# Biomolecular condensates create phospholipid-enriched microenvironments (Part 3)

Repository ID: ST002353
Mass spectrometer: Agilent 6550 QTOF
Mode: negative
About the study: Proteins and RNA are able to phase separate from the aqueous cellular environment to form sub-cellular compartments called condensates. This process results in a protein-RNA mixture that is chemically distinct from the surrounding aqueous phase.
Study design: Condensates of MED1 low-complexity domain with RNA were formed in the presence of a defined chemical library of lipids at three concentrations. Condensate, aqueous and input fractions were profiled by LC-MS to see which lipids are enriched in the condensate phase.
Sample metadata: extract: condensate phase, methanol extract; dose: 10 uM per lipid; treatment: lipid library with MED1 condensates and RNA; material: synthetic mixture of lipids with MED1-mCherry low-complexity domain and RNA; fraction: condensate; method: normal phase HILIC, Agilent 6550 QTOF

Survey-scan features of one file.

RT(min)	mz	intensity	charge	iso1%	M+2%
9.71	253.003	2.6e4	-	-	-
9.71	333.036	2.5e4	-	-	-
9.71	123.044	2.5e4	-	-	-
9.71	455.757	2.3e4	-	-	-
9.71	294.091	2.3e4	-	-	-
9.71	168.991	1.8e4	-	-	-
9.71	443.005	1.6e4	-	-	-
9.71	145.540	1.5e4	-	-	-
9.71	326.999	1.5e4	-	-	-
9.71	270.991	1.4e4	-	-	-
9.71	312.900	1.4e4	-	-	-
9.71	425.010	1.3e4	-	-	-
9.71	225.012	1.2e4	-	-	-
9.71	131.945	1.2e4	-	-	-
9.73	417.071	4.0e4	-	-	-
9.73	174.041	2.6e4	-	-	-
9.73	94.981	2.3e4	-	-	-
9.73	411.000	1.7e4	-	-	-
9.73	252.916	1.7e4	-	-	-
9.73	311.902	1.6e4	-	-	-
9.73	605.157	1.5e4	-	-	-
9.73	173.958	1.4e4	-	-	-
9.73	352.004	1.3e4	-	-	-
9.73	160.025	1.3e4	-	-	-
9.73	234.006	1.1e4	-	-	-
9.73	423.007	1.1e4	-	-	-
9.74	215.014	3.9e4	-	-	-
9.74	293.891	2.6e4	-	-	-
9.74	141.017	2.5e4	-	-	-
9.74	341.005	2.2e4	-	-	-
9.74	454.001	2.2e4	-	-	-
9.74	294.890	2.1e4	-	-	-
9.74	190.034	2.1e4	-	-	-
9.74	72.993	1.9e4	-	-	-
9.74	267.014	1.8e4	-	-	-
9.74	352.999	1.6e4	-	-	-
9.74	247.941	1.6e4	-	-	-
9.74	157.000	1.5e4	-	-	-
9.74	376.996	1.5e4	-	-	-
9.74	317.019	1.4e4	-	-	-
